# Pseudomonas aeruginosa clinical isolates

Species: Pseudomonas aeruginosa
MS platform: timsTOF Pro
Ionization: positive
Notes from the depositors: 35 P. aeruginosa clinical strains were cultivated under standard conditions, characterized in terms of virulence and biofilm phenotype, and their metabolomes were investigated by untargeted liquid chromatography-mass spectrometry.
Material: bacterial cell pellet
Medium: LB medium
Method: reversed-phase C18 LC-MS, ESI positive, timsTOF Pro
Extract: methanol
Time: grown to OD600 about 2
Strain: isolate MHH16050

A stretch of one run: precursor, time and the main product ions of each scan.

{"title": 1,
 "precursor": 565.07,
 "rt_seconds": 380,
 "mz": [72.73,84.58,86.62,87.57,102.44,124.29,169.03,213.90,214.88,214.91,218.90,243.84,244.82,316.04,343.20,344.19,358.29,565.07],
 "intensity": [100,25,58,11,35,8,9,29,13,8,14,16,19,9,20,19,14,11]}

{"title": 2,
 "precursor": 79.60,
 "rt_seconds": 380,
 "mz": [47.85,49.81,61.75,62.75,63.71,64.71,79.57,79.60],
 "intensity": [5,15,14,11,12,100,5,64]}

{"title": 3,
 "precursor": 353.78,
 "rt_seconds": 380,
 "mz": [56.83,61.75,70.73,74.69,84.58,84.62,86.62,91.53,102.44,104.42,127.28,129.28,130.25,136.20,147.17,174.99,248.90,259.94],
 "intensity": [23,31,100,24,33,59,34,18,17,23,94,34,25,29,53,73,19,41]}

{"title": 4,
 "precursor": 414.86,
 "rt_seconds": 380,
 "mz": [70.73,86.62,143.20,147.13,226.86,243.87,244.87],
 "intensity": [36,10,12,25,7,100,9]}

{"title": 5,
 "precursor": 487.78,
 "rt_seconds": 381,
 "mz": [70.73,71.72,84.58,84.62,86.62,101.46,102.44,115.37,148.11,152.13,196.95,197.94,202.91,225.87,243.91,339.22,371.42,487.78],
 "intensity": [100,7,27,5,19,7,4,11,8,5,5,13,7,60,10,7,5,9]}

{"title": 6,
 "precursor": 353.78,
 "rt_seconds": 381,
 "mz": [56.83,61.75,70.73,72.73,84.58,84.62,86.62,91.53,102.44,104.42,110.39,127.28,129.28,136.20,147.17,174.99,198.89,232.84],
 "intensity": [38,45,80,15,30,100,78,18,14,55,18,77,28,32,34,15,17,15]}

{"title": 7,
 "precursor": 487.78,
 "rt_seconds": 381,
 "mz": [70.73,84.58,84.62,86.62,101.46,115.37,148.11,197.94,202.91,225.87,226.88,243.91,260.89,339.22,487.78],
 "intensity": [100,26,7,18,9,13,5,18,5,60,8,8,5,4,9]}

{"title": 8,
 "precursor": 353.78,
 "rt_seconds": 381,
 "mz": [56.83,61.75,69.74,70.73,84.58,84.62,86.62,91.53,104.42,110.39,116.34,127.28,129.28,130.25,136.20,147.17,175.00,200.93],
 "intensity": [74,49,19,68,55,100,98,23,59,19,18,85,47,35,32,40,25,18]}

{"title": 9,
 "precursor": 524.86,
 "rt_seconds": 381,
 "mz": [69.74,70.73,72.73,84.58,84.62,86.62,102.44,110.39,120.32,129.28,130.22,131.28,148.11,234.84,238.89,332.12,333.13,341.24],
 "intensity": [17,100,34,27,45,99,10,11,9,22,11,11,13,8,8,30,8,16]}

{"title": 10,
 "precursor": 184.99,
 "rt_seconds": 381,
 "mz": [55.74,55.85,59.75,69.74,70.73,72.69,72.72,83.61,86.62,93.51,95.50,105.32,110.39,111.39,155.56,157.07,158.05,184.93],
 "intensity": [13,29,13,20,12,9,100,20,23,19,10,9,74,14,11,9,12,14]}

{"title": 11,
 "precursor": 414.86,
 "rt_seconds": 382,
 "mz": [70.73,86.62,143.20,147.13,226.86,243.87,244.87],
 "intensity": [35,9,11,24,5,100,9]}

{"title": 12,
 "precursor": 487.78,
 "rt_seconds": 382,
 "mz": [70.73,84.58,84.62,86.62,101.46,102.44,115.37,148.11,196.95,197.94,202.91,225.87,226.87,241.89,243.91,487.78],
 "intensity": [100,24,6,16,7,5,16,7,5,15,4,55,6,4,5,8]}

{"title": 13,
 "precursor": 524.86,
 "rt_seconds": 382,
 "mz": [56.83,69.74,70.73,71.72,72.73,84.58,84.62,86.62,129.28,131.28,148.11,184.95,216.85,238.89,241.89,332.12,341.24,524.86],
 "intensity": [7,7,81,9,16,30,39,100,33,12,18,7,7,6,6,19,12,8]}

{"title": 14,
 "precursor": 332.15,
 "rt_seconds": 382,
 "mz": [55.84,70.73,72.73,73.72,74.69,84.62,86.62,88.54,118.34,143.20,144.16,152.10,169.03,173.01,186.96,197.90,214.88,232.86],
 "intensity": [10,22,100,6,7,10,13,5,7,4,4,7,5,6,23,5,13,16]}

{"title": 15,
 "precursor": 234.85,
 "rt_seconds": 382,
 "mz": [60.79,70.73,71.72,77.64,84.58,84.62,86.62,91.53,103.43,110.39,120.32,121.32,146.12,147.17,160.06,162.06,206.90,234.89],
 "intensity": [16,17,5,7,6,10,28,15,35,6,100,6,5,8,9,10,15,8]}

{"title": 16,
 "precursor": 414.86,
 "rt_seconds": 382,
 "mz": [70.73,86.62,143.20,147.13,226.86,243.87,244.88],
 "intensity": [34,7,12,24,5,100,10]}

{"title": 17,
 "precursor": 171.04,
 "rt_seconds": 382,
 "mz": [55.81,69.74,72.69,84.58,86.62,87.57,87.61,95.49,97.49,98.44,98.51,108.42,114.38,115.33,126.29,143.20,148.14,171.04],
 "intensity": [39,37,47,11,98,32,9,10,55,9,15,11,100,19,50,16,7,30]}

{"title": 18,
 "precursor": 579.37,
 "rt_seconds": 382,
 "mz": [70.73,84.58,86.62,101.46,102.44,110.39,133.21,155.10,216.89,243.84,265.88,314.06,314.54,373.38,420.40,469.52,487.74,579.37],
 "intensity": [100,80,35,20,21,92,47,46,31,34,26,93,18,23,28,19,17,65]}

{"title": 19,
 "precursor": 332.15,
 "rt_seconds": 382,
 "mz": [55.84,70.73,72.73,73.72,84.62,86.62,88.54,110.39,118.34,130.23,142.17,173.01,186.96,214.87,232.86],
 "intensity": [9,25,100,6,10,12,5,9,10,5,5,6,29,6,11]}

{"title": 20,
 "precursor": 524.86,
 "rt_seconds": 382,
 "mz": [70.73,72.73,84.58,84.62,86.62,101.46,102.44,110.39,120.32,129.28,130.22,131.28,148.11,184.96,241.89,314.02,332.12,341.24],
 "intensity": [82,24,34,44,100,10,9,24,9,14,11,14,15,9,9,8,26,13]}

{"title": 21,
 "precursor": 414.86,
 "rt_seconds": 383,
 "mz": [70.73,86.62,130.22,143.20,147.13,226.86,243.87,244.87],
 "intensity": [32,8,5,12,22,5,100,11]}

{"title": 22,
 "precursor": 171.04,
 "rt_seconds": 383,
 "mz": [50.33,55.81,69.74,70.69,72.69,84.58,86.62,87.57,97.49,98.51,114.33,114.38,115.37,125.32,126.29,143.20,154.10,171.04],
 "intensity": [8,15,51,13,40,13,100,13,23,41,11,71,8,7,74,9,10,77]}

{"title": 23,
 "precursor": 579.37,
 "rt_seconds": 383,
 "mz": [70.73,84.58,86.62,101.46,110.39,133.21,155.10,166.01,216.89,234.87,243.84,265.88,314.06,314.54,373.38,420.40,469.52,579.37],
 "intensity": [98,38,28,18,100,35,49,18,38,17,31,21,81,18,27,32,17,59]}

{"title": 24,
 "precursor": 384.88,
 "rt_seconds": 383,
 "mz": [70.73,83.61,84.58,86.62,93.51,101.46,110.39,155.10,236.37,258.88,265.88,314.54],
 "intensity": [100,7,18,7,5,14,48,8,7,4,8,4]}

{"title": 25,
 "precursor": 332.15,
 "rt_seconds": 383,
 "mz": [55.84,70.73,72.73,84.62,86.62,88.54,110.39,118.34,169.03,186.96,197.89,214.88,232.86],
 "intensity": [13,23,100,7,10,6,5,9,4,22,5,8,18]}

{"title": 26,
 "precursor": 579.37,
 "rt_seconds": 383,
 "mz": [70.73,84.58,86.62,101.46,110.39,133.21,155.10,166.01,216.89,234.86,243.84,265.88,314.06,315.06,373.38,420.40,469.51,579.37],
 "intensity": [50,18,12,7,51,20,21,8,27,12,18,23,74,11,13,19,13,100]}

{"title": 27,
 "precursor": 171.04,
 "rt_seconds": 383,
 "mz": [55.81,67.74,69.71,69.74,72.69,75.67,84.58,86.62,87.61,97.49,98.51,108.42,114.38,115.37,126.29,143.20,171.04],
 "intensity": [6,8,5,40,25,14,20,100,13,28,18,14,43,7,20,10,30]}

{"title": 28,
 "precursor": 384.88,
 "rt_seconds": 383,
 "mz": [56.83,70.73,71.72,83.61,84.58,86.62,93.51,101.46,110.39,155.10,236.37,258.88,265.88],
 "intensity": [4,100,6,7,19,7,6,16,60,8,10,6,8]}

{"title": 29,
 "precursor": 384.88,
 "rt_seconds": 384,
 "mz": [70.73,71.72,83.61,84.58,86.62,101.46,110.39,155.10,183.02,206.92,216.89,234.87,236.37,258.88,265.88,314.54],
 "intensity": [100,6,7,17,8,18,50,8,4,4,5,4,11,6,12,6]}

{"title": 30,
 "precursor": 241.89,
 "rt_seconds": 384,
 "mz": [56.83,69.74,70.73,84.58,86.62,87.61,113.88,129.24,130.24,169.06,194.94,196.95,197.95,224.88],
 "intensity": [10,12,22,59,100,14,5,29,5,4,5,58,7,4]}

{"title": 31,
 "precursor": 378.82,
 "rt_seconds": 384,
 "mz": [56.83,70.73,72.73,84.58,84.62,86.62,102.44,110.39,116.34,125.28,153.12,180.98,228.91,229.91,238.88,239.88,293.99,312.07],
 "intensity": [48,100,9,12,8,45,7,16,8,17,18,17,32,10,34,8,8,22]}

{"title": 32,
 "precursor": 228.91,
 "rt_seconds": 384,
 "mz": [70.73,86.62,87.61,116.34,117.34,141.20],
 "intensity": [39,100,4,69,7,6]}

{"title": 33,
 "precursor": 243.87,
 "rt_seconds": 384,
 "mz": [70.73,71.72,84.58,84.62,85.58,86.62,103.43,120.32,129.28,130.25,147.17,197.95,216.90],
 "intensity": [100,5,8,17,6,13,6,16,7,8,12,13,7]}

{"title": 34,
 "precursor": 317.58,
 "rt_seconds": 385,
 "mz": [55.84,56.83,70.73,71.72,72.73,84.58,84.62,86.62,91.53,102.44,107.39,119.30,129.28,130.22,130.27,136.20,147.13],
 "intensity": [5,9,100,9,19,19,56,11,32,7,7,18,42,12,5,34,6]}

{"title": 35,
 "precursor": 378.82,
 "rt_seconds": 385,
 "mz": [56.83,70.73,72.72,84.58,84.62,86.62,110.39,125.28,129.28,136.20,153.12,180.98,228.91,229.91,232.88,238.88,239.89,312.07],
 "intensity": [24,100,6,11,7,22,13,15,8,10,12,10,20,6,7,18,6,12]}

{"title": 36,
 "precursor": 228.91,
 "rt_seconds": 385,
 "mz": [70.73,84.58,84.62,86.62,87.61,116.34],
 "intensity": [40,7,5,81,6,100]}

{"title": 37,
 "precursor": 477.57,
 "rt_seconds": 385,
 "mz": [70.73,74.69,84.58,86.62,96.48,98.48,102.44,109.36,116.34,126.25,130.22,132.26,138.17,144.14,148.11,168.00,185.94,300.98],
 "intensity": [23,9,34,10,22,8,9,9,6,23,8,7,100,36,46,23,34,26]}

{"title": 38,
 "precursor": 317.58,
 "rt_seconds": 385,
 "mz": [55.84,56.83,70.73,71.72,72.73,84.58,84.62,86.62,91.53,110.39,119.30,129.28,130.22,136.20,147.13],
 "intensity": [5,4,100,6,13,17,38,6,33,5,10,35,10,32,5]}

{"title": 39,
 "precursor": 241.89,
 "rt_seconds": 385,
 "mz": [56.83,69.74,70.73,84.58,84.62,85.58,86.62,87.61,112.39,113.88,114.37,129.24,157.10,169.07,194.94,196.95,197.95,224.88],
 "intensity": [13,13,62,84,7,5,100,7,8,5,5,46,4,10,12,82,5,13]}

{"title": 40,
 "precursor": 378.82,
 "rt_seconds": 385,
 "mz": [56.83,70.73,71.72,72.73,84.58,86.62,102.44,110.39,116.34,125.28,129.28,136.20,137.20,153.12,228.91,232.88,238.88,312.07],
 "intensity": [13,100,11,10,6,17,5,10,10,10,8,14,5,10,15,11,11,7]}

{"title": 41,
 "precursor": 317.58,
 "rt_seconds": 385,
 "mz": [56.83,70.73,72.73,84.58,84.62,85.61,86.62,91.53,107.39,110.39,119.30,129.28,136.20,137.20,147.10,147.13,209.94,226.85],
 "intensity": [8,100,7,15,44,4,6,23,8,5,8,38,28,4,5,8,5,4]}

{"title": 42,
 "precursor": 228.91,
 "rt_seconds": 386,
 "mz": [70.73,71.72,72.73,74.69,84.58,84.62,85.57,86.62,113.33,113.40,116.34,117.34,141.19],
 "intensity": [39,5,6,4,5,4,4,89,8,5,100,4,13]}

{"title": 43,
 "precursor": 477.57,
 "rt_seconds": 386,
 "mz": [70.73,84.58,86.62,96.48,97.46,98.48,102.44,116.34,126.25,138.17,139.16,144.14,148.11,168.00,185.94,290.92,300.98,329.09],
 "intensity": [20,21,11,19,6,13,12,5,22,100,7,29,53,23,31,5,21,6]}

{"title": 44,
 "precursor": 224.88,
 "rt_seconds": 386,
 "mz": [69.74,70.73,83.61,84.58,84.62,86.62,91.53,101.50,105.41,107.39,117.32,123.27,132.20,136.20,147.10,169.53,202.95,210.93],
 "intensity": [13,38,11,48,36,92,28,13,15,13,12,11,12,100,12,11,12,12]}

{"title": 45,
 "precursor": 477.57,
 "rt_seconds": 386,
 "mz": [70.73,72.73,84.58,86.62,96.48,98.48,102.44,110.39,116.34,126.25,130.22,138.17,144.14,148.11,168.00,185.94,202.90,300.98],
 "intensity": [21,8,24,20,16,8,17,9,9,24,7,100,38,61,35,42,9,28]}

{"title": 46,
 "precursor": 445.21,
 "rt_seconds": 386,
 "mz": [60.79,70.73,72.72,84.58,86.62,130.22,147.13,173.04,185.03,200.93,230.85,243.87,244.88],
 "intensity": [4,100,6,6,38,6,25,18,6,5,43,79,12]}

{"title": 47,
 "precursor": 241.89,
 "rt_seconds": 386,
 "mz": [56.83,69.74,70.73,84.58,85.58,86.62,110.39,112.39,113.88,116.34,129.24,196.95,197.95,224.88],
 "intensity": [12,7,54,61,5,100,4,9,8,5,23,40,6,8]}

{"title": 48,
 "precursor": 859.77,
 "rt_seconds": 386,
 "mz": [70.73,74.69,84.58,86.62,102.44,140.17,180.94,184.95,202.91,230.85,244.82,261.85,476.53,563.02,573.19,591.56,722.67,859.77],
 "intensity": [37,51,100,94,80,74,35,32,91,31,50,40,64,32,31,61,31,66]}

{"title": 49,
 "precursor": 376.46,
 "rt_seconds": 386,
 "mz": [56.83,70.73,71.72,72.73,86.62,116.34,136.20,232.88,233.88,260.87,278.91,312.07],
 "intensity": [4,100,4,6,6,31,21,86,10,13,11,4]}

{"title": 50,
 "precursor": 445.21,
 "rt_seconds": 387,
 "mz": [70.73,84.58,86.62,130.22,147.13,173.04,226.86,230.85,243.87,244.87],
 "intensity": [74,7,22,7,23,17,5,19,100,10]}

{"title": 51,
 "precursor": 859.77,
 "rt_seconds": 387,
 "mz": [74.69,84.58,86.62,101.46,102.44,134.18,140.17,180.94,184.96,202.91,230.85,244.82,261.85,346.18,375.45,476.53,591.56,859.77],
 "intensity": [100,97,79,32,65,30,60,30,29,86,39,32,63,31,33,67,55,57]}

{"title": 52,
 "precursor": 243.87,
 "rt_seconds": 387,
 "mz": [55.85,56.83,57.83,70.73,84.58,84.62,85.58,86.62,87.61,91.53,120.32,129.24,130.22,130.23,147.13,147.17,174.99,197.95],
 "intensity": [7,8,8,100,29,34,15,57,13,14,28,7,7,11,7,14,7,21]}

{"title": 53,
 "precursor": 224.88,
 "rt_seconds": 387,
 "mz": [65.74,70.73,84.58,84.62,86.62,91.53,92.53,95.49,123.27,129.28,136.20,137.20,147.10,156.08,165.01,166.01,194.92,208.91],
 "intensity": [15,44,71,22,32,49,15,26,28,16,100,17,19,24,23,18,16,15]}

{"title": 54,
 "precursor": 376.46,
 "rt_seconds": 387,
 "mz": [70.73,72.73,116.34,136.20,232.88,233.88,260.87,278.91],
 "intensity": [100,5,30,27,76,9,9,9]}

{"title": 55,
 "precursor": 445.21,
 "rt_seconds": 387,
 "mz": [70.73,84.58,86.62,130.22,147.13,173.04,226.86,230.85,243.87,244.87],
 "intensity": [67,7,21,9,23,22,7,7,100,9]}

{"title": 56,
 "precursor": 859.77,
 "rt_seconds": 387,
 "mz": [74.69,84.58,86.62,101.46,102.44,134.19,140.17,184.96,202.91,216.85,230.85,244.82,261.85,476.53,563.02,573.19,591.56,859.77],
 "intensity": [69,93,84,34,58,30,57,33,100,27,29,41,69,82,30,26,73,63]}

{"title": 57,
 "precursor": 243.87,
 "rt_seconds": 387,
 "mz": [70.73,72.73,84.58,84.62,85.58,86.62,87.61,99.51,102.44,120.32,126.29,129.24,147.13,158.11,196.95,197.95,203.84,225.88],
 "intensity": [100,11,38,70,8,95,33,6,7,15,8,7,7,10,7,12,6,7]}

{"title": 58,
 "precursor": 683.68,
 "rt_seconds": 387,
 "mz": [70.73,110.39,130.22,147.13,165.03,188.92,189.91,192.91,216.84,234.83,235.83,243.87,303.95,322.04,407.76,417.84,436.05,683.68],
 "intensity": [56,16,15,15,15,35,74,24,23,100,14,68,13,22,14,33,43,56]}

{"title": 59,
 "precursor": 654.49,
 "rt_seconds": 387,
 "mz": [70.73,84.62,86.62,110.39,155.10,166.01,173.01,216.89,220.86,234.86,275.88,284.89,314.06,413.77,494.86,495.37,544.19,654.49],
 "intensity": [73,12,16,24,19,16,10,23,13,14,14,11,95,13,17,12,26,100]}

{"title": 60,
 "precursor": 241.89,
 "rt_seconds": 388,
 "mz": [70.73,84.58,86.62,129.24,196.95,224.88],
 "intensity": [18,42,100,7,35,12]}

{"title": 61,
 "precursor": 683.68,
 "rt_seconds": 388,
 "mz": [70.73,110.39,130.22,165.03,188.92,189.91,192.91,206.88,216.84,234.83,235.83,243.87,303.95,322.04,407.75,417.84,436.05,683.68],
 "intensity": [44,19,11,20,24,75,15,11,31,100,11,51,10,18,18,29,45,41]}

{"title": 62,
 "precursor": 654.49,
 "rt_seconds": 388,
 "mz": [70.73,84.58,86.62,102.44,110.39,155.10,207.90,216.89,220.86,234.86,284.89,314.06,388.54,494.86,495.37,544.19,544.70,654.49],
 "intensity": [58,19,12,8,28,11,9,28,17,21,9,46,10,19,15,12,10,100]}

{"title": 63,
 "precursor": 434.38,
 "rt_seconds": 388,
 "mz": [56.83,70.73,71.72,84.58,86.62,101.46,102.44,110.39,148.14,216.89,284.89,310.01,388.54],
 "intensity": [8,100,5,20,17,17,5,24,4,9,5,5,7]}

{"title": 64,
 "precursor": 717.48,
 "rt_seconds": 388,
 "mz": [70.73,84.58,96.48,102.44,113.37,136.19,139.19,155.09,167.02,196.91,226.86,344.22,413.81,414.83,479.60,598.73,617.12,717.48],
 "intensity": [100,27,15,18,10,10,22,13,36,10,13,32,39,10,15,16,25,11]}

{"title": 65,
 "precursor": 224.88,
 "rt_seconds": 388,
 "mz": [69.74,70.73,72.73,84.58,84.62,86.62,110.39,129.28,130.22,136.20,147.10,153.12,156.08,157.07,165.01,179.00,181.96,196.95],
 "intensity": [7,25,4,58,14,100,19,5,9,20,5,4,9,6,6,4,5,12]}

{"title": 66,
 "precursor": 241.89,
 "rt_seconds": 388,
 "mz": [56.83,70.73,84.58,86.62,87.61,129.24,196.95,224.88],
 "intensity": [7,4,49,100,7,5,41,13]}

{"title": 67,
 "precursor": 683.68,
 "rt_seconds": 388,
 "mz": [70.73,110.39,130.22,165.03,188.92,189.91,192.91,216.84,234.83,235.83,243.87,303.95,322.03,407.75,417.84,436.05,437.07,683.68],
 "intensity": [37,19,13,21,23,66,18,31,100,13,58,20,24,19,32,40,13,69]}

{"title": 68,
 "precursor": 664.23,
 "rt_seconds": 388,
 "mz": [70.69,70.73,72.73,84.58,86.62,87.57,129.28,130.22,139.16,171.04,242.85,257.86,270.90,275.89,373.38,384.56,390.55,664.23],
 "intensity": [7,12,100,25,41,26,15,10,7,10,20,7,8,11,11,11,15,30]}

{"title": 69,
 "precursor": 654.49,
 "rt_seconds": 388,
 "mz": [70.73,84.58,86.62,110.39,155.10,166.01,175.98,216.89,220.87,234.86,265.88,314.06,315.06,363.35,494.86,495.37,544.19,654.49],
 "intensity": [59,10,17,22,9,13,10,39,23,8,14,74,16,9,17,12,16,100]}

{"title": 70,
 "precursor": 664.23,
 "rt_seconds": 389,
 "mz": [72.73,84.58,86.62,87.57,129.28,132.23,157.09,171.04,242.85,257.85,269.94,275.89,373.38,384.56,390.55,514.21,646.80,664.23],
 "intensity": [92,21,66,27,17,14,14,19,62,15,25,35,20,19,23,19,16,100]}

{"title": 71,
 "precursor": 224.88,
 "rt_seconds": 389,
 "mz": [55.84,56.83,70.73,71.72,74.69,77.65,83.61,84.58,84.62,86.62,87.61,91.53,107.40,110.39,156.08,171.45,196.95,198.92],
 "intensity": [10,39,39,13,9,8,23,85,13,100,12,16,8,23,15,9,15,14]}

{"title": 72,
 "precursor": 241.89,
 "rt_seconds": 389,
 "mz": [56.83,70.73,84.58,86.62,87.61,129.24,196.95,224.88],
 "intensity": [4,5,61,100,6,5,42,12]}

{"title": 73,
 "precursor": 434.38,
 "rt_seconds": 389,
 "mz": [56.83,70.73,72.72,84.58,86.62,101.46,110.39,148.14,216.89,220.87,310.01,332.63,333.13,356.29,374.42,388.54,389.05],
 "intensity": [7,100,5,20,12,9,31,4,12,5,5,4,4,4,4,11,6]}

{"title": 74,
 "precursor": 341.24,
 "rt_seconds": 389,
 "mz": [70.73,84.58,84.62,85.57,86.62,95.51,110.39,130.22,147.13,165.03,189.90,190.90,192.91,234.83,243.87,243.91,303.95,322.04],
 "intensity": [100,12,9,5,17,6,22,6,16,9,20,7,5,21,9,7,17,14]}
